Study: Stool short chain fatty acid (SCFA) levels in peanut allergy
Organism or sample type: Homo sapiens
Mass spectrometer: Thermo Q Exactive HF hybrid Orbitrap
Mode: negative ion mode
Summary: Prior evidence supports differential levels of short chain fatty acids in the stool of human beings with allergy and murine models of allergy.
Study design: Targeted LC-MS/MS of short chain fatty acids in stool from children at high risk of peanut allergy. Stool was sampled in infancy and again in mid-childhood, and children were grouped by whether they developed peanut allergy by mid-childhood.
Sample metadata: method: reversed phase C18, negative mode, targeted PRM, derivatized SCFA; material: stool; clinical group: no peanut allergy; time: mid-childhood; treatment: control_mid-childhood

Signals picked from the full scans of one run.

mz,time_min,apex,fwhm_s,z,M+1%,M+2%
279.0848,9.55,1.2e4,6,-,-,-
439.1404,9.55,1.2e4,8,-,-,-
159.1015,9.55,8.8e3,2,-,-,-
166.0134,9.55,7.0e3,2,-,-,-
447.1065,9.55,6.4e3,1,-,-,-
222.9151,9.55,1.3e4,34,-,-,-
385.9386,9.55,8.2e3,14,-,-,-
329.2330,9.56,2.2e4,3,-,-,-
198.9218,9.56,8.4e3,2,-,-,-
287.1498,9.56,6.2e3,6,-,-,-
344.1252,9.56,5.9e3,3,-,-,-
255.1235,9.57,6.6e3,2,-,-,-
320.8706,9.57,6.0e3,4,-,-,-
174.9139,9.57,1.5e4,6,-,-,-
235.8614,9.57,8.1e3,29,-,-,-
315.1440,9.57,7.8e3,9,-,-,-
309.1318,9.58,1.0e4,8,-,-,-
171.0265,9.58,9.9e3,8,-,-,-
168.9192,9.58,7.0e3,14,-,-,-
403.8781,9.58,6.2e3,8,-,-,-
287.1287,9.58,5.9e3,3,-,-,-
282.9362,9.58,1.4e4,35,-,-,-
381.1350,9.58,1.2e4,5,-,-,-
325.9007,9.58,8.4e3,56,-,-,-
394.8913,9.58,7.8e3,29,-,-,-
257.1754,9.58,7.2e3,2,-,-,-
154.9894,9.58,6.4e3,4,-,-,-
297.2418,9.59,2.0e4,4,-,-,-
174.9962,9.59,1.4e4,4,-,-,-
385.1325,9.59,1.0e4,5,-,-,-
180.8987,9.59,7.9e3,30,-,-,-
356.1252,9.59,7.1e3,5,-,-,-
288.9531,9.60,1.0e4,16,-,-,-
363.1246,9.60,8.5e3,8,-,-,-
290.9030,9.60,8.0e3,4,-,-,-
199.8987,9.60,1.1e4,14,-,-,-
187.8727,9.60,7.7e3,16,-,-,-
297.1167,9.60,7.5e3,6,-,-,-
151.0389,9.61,1.2e4,17,-,-,-
369.1269,9.61,7.3e3,15,-,-,-
162.0185,9.61,6.7e3,3,-,-,-
323.1497,9.61,1.1e4,5,-,-,-
200.1284,9.61,7.5e3,8,-,-,-
263.8891,9.61,6.6e3,4,-,-,-
187.1330,9.62,7.8e3,22,-,-,-
197.1539,9.62,1.7e4,7,-,-,-
248.8995,9.62,1.2e4,31,-,-,-
355.1947,9.62,7.2e3,19,-,-,-
316.9057,9.62,6.8e3,9,-,-,-
381.1143,9.62,6.0e3,4,-,-,-
210.9828,9.62,5.7e3,3,-,-,-
345.1551,9.62,1.6e4,6,-,-,-
336.1563,9.62,9.9e3,7,-,-,-
195.0403,9.62,6.9e3,9,-,-,-
399.9195,9.62,6.9e3,3,-,-,-
384.8842,9.62,6.3e3,4,-,-,-
247.8897,9.62,5.9e3,5,-,-,-
150.9457,9.63,8.5e3,31,-,-,-
353.2001,9.63,8.3e3,6,-,-,-
269.1392,9.63,7.9e3,11,-,-,-
339.9083,9.63,7.8e3,4,-,-,-
171.9797,9.63,6.9e3,3,-,-,-
275.9057,9.63,6.7e3,2,-,-,-
343.1385,9.63,5.8e3,3,-,-,-
160.8409,9.64,6.4e3,6,-,-,-
297.0617,9.65,2.2e4,12,-,-,-
383.2074,9.65,6.6e3,4,-,-,-
357.1545,9.65,6.6e3,6,-,-,-
316.8870,9.65,6.5e3,19,-,-,-
388.8781,9.65,6.3e3,7,-,-,-
274.8854,9.65,6.1e3,7,-,-,-
162.0186,9.65,6.7e3,2,-,-,-
237.8971,9.65,6.1e3,4,-,-,-
307.1161,9.65,6.1e3,2,-,-,-
295.1371,9.65,6.0e3,6,-,-,-
367.9062,9.65,5.8e3,3,-,-,-
308.1561,9.66,8.6e3,15,-,-,-
285.1341,9.66,6.8e3,9,-,-,-
259.9090,9.66,6.4e3,6,-,-,-
312.9350,9.66,5.9e3,8,-,-,-
215.0092,9.67,1.6e4,3,-,-,-
174.9968,9.67,1.3e4,7,-,-,-
159.1015,9.67,8.4e3,15,-,-,-
170.8322,9.67,7.5e3,15,-,-,-
309.8561,9.67,6.6e3,1,-,-,-
356.1616,9.67,1.7e4,16,-,-,-
190.9464,9.67,1.2e4,24,-,-,-
268.1916,9.67,7.6e3,3,-,-,-
290.9030,9.67,6.2e3,4,-,-,-
169.8327,9.68,7.7e3,7,-,-,-
181.9310,9.68,7.3e3,4,-,-,-
314.9236,9.68,6.8e3,18,-,-,-
387.1481,9.68,6.0e3,2,-,-,-
325.1658,9.68,1.2e4,5,-,-,-
257.1755,9.68,6.7e3,4,-,-,-
377.8666,9.68,6.4e3,2,-,-,-
239.9345,9.68,6.2e3,8,-,-,-
322.9040,9.68,5.9e3,3,-,-,-
426.8479,9.68,5.7e3,8,-,-,-
440.1320,9.69,1.5e4,3,-,-,-
309.0992,9.69,8.9e3,2,-,-,-
476.1088,9.69,7.4e3,2,-,-,-
174.9146,9.69,1.2e4,3,-,-,-
315.8329,9.69,6.6e3,11,-,-,-
399.1786,9.69,6.4e3,2,-,-,-
218.9696,9.69,5.9e3,7,-,-,-
377.1967,9.70,6.7e3,2,-,-,-
254.9053,9.70,6.6e3,13,-,-,-
392.8694,9.70,6.6e3,8,-,-,-
381.0876,9.70,6.5e3,2,-,-,-
244.9392,9.70,5.8e3,2,-,-,-
315.0731,9.70,1.3e4,2,-,-,-
342.9472,9.70,8.2e3,35,-,-,-
313.1750,9.70,6.8e3,2,-,-,-
430.9279,9.70,5.8e3,8,-,-,-
250.1445,9.70,8.8e3,30,-,-,-
331.1912,9.70,7.5e3,2,-,-,-
265.0304,9.70,6.7e3,7,-,-,-
367.1461,9.70,6.6e3,10,-,-,-
156.0655,9.70,6.0e3,6,-,-,-
402.1463,9.71,2.4e4,3,-,-,-
266.9942,9.71,5.9e3,4,-,-,-
181.0860,9.71,2.0e4,10,-,-,-
311.0957,9.71,8.2e3,14,-,-,-
242.1757,9.72,5.8e3,8,-,-,-
352.9118,9.72,6.4e3,4,-,-,-
431.2283,9.73,1.1e4,3,-,-,-
162.9114,9.73,8.5e3,9,-,-,-
400.9090,9.73,8.0e3,14,-,-,-
228.9935,9.73,7.0e3,8,-,-,-
417.0819,9.73,6.9e3,16,-,-,-
295.8815,9.73,6.3e3,1,-,-,-
402.8986,9.73,6.3e3,3,-,-,-
209.0118,9.73,5.8e3,14,-,-,-
411.1456,9.73,1.3e4,3,-,-,-
369.9052,9.73,8.1e3,6,-,-,-
322.9039,9.73,7.8e3,9,-,-,-
297.1169,9.74,8.9e3,6,-,-,-
162.0186,9.74,6.8e3,9,-,-,-
154.9894,9.74,6.4e3,2,-,-,-
227.1283,9.74,2.0e4,5,-,-,-
174.9142,9.74,1.4e4,2,-,-,-
283.0854,9.74,7.6e3,24,-,-,-
403.8782,9.74,7.0e3,4,-,-,-
371.1893,9.75,1.8e4,11,1,31,-
313.1749,9.75,6.0e3,4,-,-,-
255.0367,9.75,9.9e3,3,-,-,-
159.9808,9.75,8.2e3,27,-,-,-
196.9431,9.75,7.8e3,15,-,-,-
229.9005,9.76,6.3e3,8,-,-,-
301.2016,9.76,5.9e3,2,-,-,-
328.8941,9.76,5.9e3,3,-,-,-
187.0603,9.76,6.4e3,7,-,-,-
263.8891,9.76,6.3e3,9,-,-,-
313.1281,9.76,6.3e3,2,-,-,-
399.9196,9.76,6.0e3,3,-,-,-
387.8756,9.76,5.8e3,2,-,-,-
203.0556,9.77,7.9e3,6,-,-,-
200.1284,9.77,5.7e3,7,-,-,-
285.0474,9.78,9.0e3,2,-,-,-
174.0010,9.78,7.5e3,17,-,-,-
239.9346,9.78,7.4e3,5,-,-,-
219.9494,9.78,7.0e3,14,-,-,-
292.9868,9.78,6.1e3,6,-,-,-
181.0156,9.78,9.1e3,22,-,-,-
393.1410,9.78,7.7e3,7,-,-,-
235.9902,9.78,7.4e3,24,-,-,-
253.9032,9.78,6.1e3,6,-,-,-
201.0760,9.78,6.1e3,12,-,-,-
197.9223,9.78,5.8e3,5,-,-,-
174.9960,9.78,1.4e4,4,-,-,-
265.9104,9.78,7.4e3,4,-,-,-
339.9081,9.78,7.3e3,4,-,-,-
369.1738,9.78,7.0e3,24,-,-,-
271.1549,9.79,6.2e3,4,-,-,-
345.9013,9.79,9.2e3,46,-,-,-
169.0496,9.80,6.3e3,7,-,-,-
241.8820,9.80,9.5e3,46,-,-,-
154.9894,9.80,7.3e3,5,-,-,-
179.9017,9.80,7.3e3,19,-,-,-
381.1142,9.80,6.4e3,13,-,-,-
299.1318,9.80,6.3e3,3,-,-,-
187.9409,9.81,6.7e3,6,-,-,-
383.1337,9.81,6.7e3,3,-,-,-
345.2067,9.81,6.0e3,2,-,-,-
383.2073,9.81,1.1e4,5,-,-,-
231.0869,9.81,6.1e3,3,-,-,-
381.1351,9.82,9.1e3,7,-,-,-
315.1599,9.82,6.9e3,3,-,-,-
261.8921,9.83,9.8e3,30,-,-,-
359.1706,9.83,8.3e3,3,-,-,-
181.9367,9.83,6.2e3,2,-,-,-
174.9139,9.84,1.5e4,15,-,-,-
424.1022,9.84,5.8e3,6,-,-,-
337.8887,9.84,5.8e3,3,-,-,-
350.9234,9.84,6.7e3,4,-,-,-
316.9056,9.84,6.3e3,5,-,-,-
193.9258,9.84,6.1e3,2,-,-,-
388.8909,9.85,8.7e3,28,-,-,-
313.1749,9.85,7.5e3,2,-,-,-
328.8940,9.85,6.5e3,2,-,-,-
274.8854,9.85,6.0e3,5,-,-,-
399.9195,9.85,7.6e3,9,-,-,-
319.8887,9.85,6.9e3,4,-,-,-
396.1539,9.86,1.1e4,12,-,-,-
458.8613,9.86,6.0e3,7,-,-,-
228.0953,9.86,5.8e3,4,-,-,-
366.9786,9.86,2.2e4,3,-,-,-
368.9764,9.86,1.5e4,3,-,-,-
154.9176,9.86,1.0e4,49,-,-,-
271.0856,9.87,2.1e4,2,1,31,-
244.9849,9.87,7.9e3,13,-,-,-
290.9031,9.87,6.0e3,11,-,-,-
182.9876,9.87,6.0e3,14,-,-,-
373.1493,9.87,9.2e3,9,-,-,-
297.0650,9.87,7.6e3,4,-,-,-
243.9557,9.88,7.7e3,20,-,-,-
265.0303,9.88,6.8e3,7,-,-,-
341.1600,9.88,6.7e3,2,-,-,-
288.9531,9.88,8.5e3,64,-,-,-
373.9047,9.88,6.0e3,3,-,-,-
390.9012,9.88,5.9e3,5,-,-,-
409.1664,9.89,7.4e3,15,-,-,-
228.9596,9.89,6.8e3,5,-,-,-
439.1404,9.89,2.3e4,7,-,-,-
223.9014,9.89,1.1e4,30,-,-,-
385.1220,9.89,8.4e3,12,-,-,-
178.8143,9.89,8.1e3,16,-,-,-
309.8562,9.89,7.3e3,20,-,-,-
292.9867,9.89,6.7e3,6,-,-,-
175.8862,9.89,6.7e3,3,-,-,-
218.9697,9.89,6.5e3,16,-,-,-
274.8854,9.89,6.4e3,3,-,-,-
263.8891,9.89,6.3e3,10,-,-,-
428.8447,9.89,5.9e3,3,-,-,-
272.0952,9.90,8.9e3,1,-,-,-
433.8363,9.90,6.0e3,2,-,-,-
313.8802,9.90,5.9e3,5,-,-,-
379.1759,9.90,1.4e4,5,-,-,-
431.2282,9.90,7.8e3,3,-,-,-
273.1705,9.90,7.8e3,3,-,-,-
154.9950,9.90,5.8e3,4,-,-,-
369.9053,9.90,5.7e3,7,-,-,-
182.9205,9.91,7.6e3,22,-,-,-
336.8556,9.91,6.4e3,13,-,-,-
381.1916,9.92,1.6e4,5,-,-,-
335.1861,9.92,7.2e3,4,-,-,-
426.8478,9.92,7.1e3,8,-,-,-
179.9017,9.92,6.5e3,6,-,-,-
257.1391,9.92,6.4e3,5,-,-,-
385.1325,9.92,1.8e4,3,-,-,-
257.1755,9.92,7.6e3,18,-,-,-
287.2226,9.93,6.3e3,4,-,-,-
181.9310,9.94,7.1e3,10,-,-,-
444.8907,9.94,7.1e3,36,-,-,-
313.1280,9.94,5.7e3,5,-,-,-
221.9022,9.94,8.1e3,77,-,-,-
283.1370,9.94,7.5e3,22,-,-,-
229.9005,9.94,7.4e3,12,-,-,-
385.9385,9.94,7.4e3,10,-,-,-
164.0455,9.94,6.4e3,2,-,-,-
215.1646,9.94,6.4e3,5,-,-,-
392.8694,9.94,5.9e3,13,-,-,-
379.2334,9.94,5.7e3,4,-,-,-
365.8886,9.95,1.0e4,13,-,-,-
373.1688,9.95,7.1e3,7,-,-,-
277.9061,9.95,6.9e3,5,-,-,-
350.9234,9.95,6.6e3,6,-,-,-
292.9868,9.95,6.3e3,8,-,-,-
316.8870,9.95,6.2e3,5,-,-,-
315.8329,9.96,6.3e3,13,-,-,-
170.8322,9.96,7.9e3,12,-,-,-
274.8854,9.96,6.6e3,8,-,-,-
331.0793,9.97,1.8e4,3,-,-,-
319.1135,9.97,1.3e4,4,-,-,-
200.9973,9.97,6.4e3,3,-,-,-
187.9409,9.97,6.3e3,5,-,-,-
313.0969,9.97,5.8e3,2,-,-,-
187.1330,9.97,7.4e3,5,-,-,-
259.9090,9.97,7.2e3,6,-,-,-
187.8727,9.97,6.5e3,12,-,-,-
219.8448,9.97,6.2e3,4,-,-,-
376.1844,9.97,6.0e3,2,-,-,-
397.1629,9.98,1.9e4,3,-,-,-
383.2074,9.98,8.5e3,6,-,-,-
435.1234,9.98,6.6e3,9,-,-,-
328.1302,9.98,5.9e3,3,-,-,-
196.8940,9.98,5.8e3,3,-,-,-
345.1704,9.98,1.6e4,4,-,-,-
190.9476,9.98,1.3e4,3,-,-,-
294.9849,9.99,9.4e3,64,-,-,-
437.8481,9.99,6.2e3,6,-,-,-
168.8352,9.99,6.0e3,4,-,-,-
399.0003,9.99,5.9e3,2,-,-,-
432.8648,9.99,8.3e3,26,-,-,-
219.9494,9.99,8.1e3,13,-,-,-
312.8583,9.99,6.3e3,2,-,-,-
180.9289,10.00,8.9e3,16,-,-,-
288.9143,10.00,7.4e3,2,-,-,-
283.0855,10.00,6.9e3,5,-,-,-
424.9113,10.00,6.1e3,2,-,-,-
339.9082,10.00,7.3e3,5,-,-,-
159.9380,10.00,6.8e3,6,-,-,-
168.0292,10.00,6.4e3,4,-,-,-
435.2595,10.00,6.2e3,3,-,-,-
199.8987,10.01,1.4e4,39,-,-,-
389.8913,10.01,6.6e3,15,-,-,-
342.8725,10.01,6.2e3,3,-,-,-
430.9280,10.01,6.0e3,4,-,-,-
411.8933,10.01,5.8e3,6,-,-,-
180.0405,10.01,5.8e3,2,-,-,-
373.1498,10.02,1.1e4,7,-,-,-
193.9314,10.02,6.1e3,4,-,-,-
243.9556,10.02,6.6e3,11,-,-,-
234.1575,10.03,6.6e3,3,-,-,-
239.9346,10.03,5.9e3,3,-,-,-
285.1260,10.03,9.4e3,6,-,-,-
169.8326,10.03,9.0e3,22,-,-,-
464.8781,10.03,7.8e3,46,-,-,-
443.1683,10.03,7.2e3,2,-,-,-
190.9479,10.04,1.6e4,10,-,-,-
174.9964,10.04,1.5e4,8,-,-,-
297.0588,10.04,1.4e4,4,-,-,-
387.1481,10.04,9.7e3,6,-,-,-
400.9090,10.04,8.9e3,6,-,-,-
385.9385,10.04,8.5e3,7,-,-,-
313.1115,10.04,7.1e3,3,-,-,-
395.1679,10.04,6.4e3,3,-,-,-
200.9973,10.04,6.1e3,2,-,-,-
256.1015,10.04,9.0e3,4,-,-,-
461.1227,10.04,8.0e3,5,-,-,-
286.9696,10.04,7.3e3,19,-,-,-
339.1444,10.05,1.6e4,7,-,-,-
243.1597,10.05,6.7e3,4,-,-,-
249.0149,10.05,6.3e3,3,-,-,-
265.0304,10.05,5.9e3,2,-,-,-
154.9950,10.05,5.8e3,8,-,-,-
196.9459,10.05,1.1e4,21,-,-,-
181.0158,10.05,9.3e3,8,-,-,-
315.8329,10.05,6.6e3,8,-,-,-
168.9192,10.05,6.5e3,11,-,-,-
208.0356,10.05,6.2e3,2,-,-,-
201.0761,10.05,6.1e3,3,-,-,-
401.1225,10.06,8.2e3,12,-,-,-
235.9904,10.06,7.9e3,14,-,-,-
369.1738,10.06,7.9e3,10,-,-,-
246.0726,10.06,1.5e4,4,-,-,-
215.9295,10.06,1.4e4,3,-,-,-
396.1539,10.06,1.2e4,6,-,-,-
187.0603,10.06,7.1e3,10,-,-,-
369.9053,10.06,6.5e3,6,-,-,-
273.0918,10.06,6.1e3,2,-,-,-
159.1015,10.07,8.1e3,20,-,-,-
323.1496,10.07,7.3e3,4,-,-,-
329.1698,10.07,6.3e3,3,-,-,-
217.9275,10.08,1.6e4,3,-,-,-
338.8253,10.08,1.6e4,6,-,-,-
342.8210,10.08,1.6e4,4,-,-,-
393.0800,10.08,8.5e3,2,-,-,-
245.1390,10.08,5.8e3,5,-,-,-
180.9288,10.08,8.7e3,25,-,-,-
316.8964,10.08,7.4e3,4,-,-,-
313.1749,10.08,7.3e3,14,-,-,-
351.1235,10.09,1.8e4,3,-,-,-
267.1435,10.09,1.8e4,10,-,-,-
245.1026,10.09,6.3e3,13,-,-,-
390.9011,10.09,6.3e3,5,-,-,-
257.1391,10.09,1.1e4,12,-,-,-
394.8913,10.09,7.9e3,11,-,-,-
344.1251,10.09,7.4e3,5,-,-,-
341.0945,10.09,7.3e3,2,-,-,-
426.8478,10.09,6.8e3,13,-,-,-
403.8781,10.09,6.2e3,6,-,-,-
165.0425,10.10,2.3e4,4,-,-,-
462.2066,10.10,1.5e4,3,-,-,-
218.9337,10.10,8.7e3,29,-,-,-
496.1015,10.10,7.4e3,6,-,-,-
491.1332,10.10,7.0e3,3,-,-,-
178.8143,10.10,5.8e3,3,-,-,-
174.9962,10.10,1.3e4,4,-,-,-
437.0704,10.10,1.3e4,37,-,-,-
463.1383,10.10,1.2e4,17,-,-,-
203.0556,10.10,6.6e3,7,-,-,-
277.9060,10.10,6.2e3,5,-,-,-
181.9366,10.10,6.0e3,3,-,-,-
341.1957,10.10,6.0e3,5,-,-,-
371.1894,10.11,1.8e4,5,-,-,-
389.8913,10.11,7.4e3,3,-,-,-
278.0392,10.11,6.1e3,3,-,-,-
264.0558,10.12,1.7e4,3,-,-,-
388.8909,10.12,7.6e3,14,-,-,-
284.9245,10.13,1.0e4,83,-,-,-
265.9103,10.13,7.8e3,4,-,-,-
182.9205,10.13,7.6e3,12,-,-,-
309.1703,10.13,1.7e4,5,-,-,-
174.0010,10.13,6.9e3,6,-,-,-
323.1062,10.13,6.0e3,6,-,-,-
411.1331,10.14,9.4e3,19,-,-,-
225.1490,10.14,8.5e3,29,-,-,-
385.1219,10.14,7.7e3,14,-,-,-
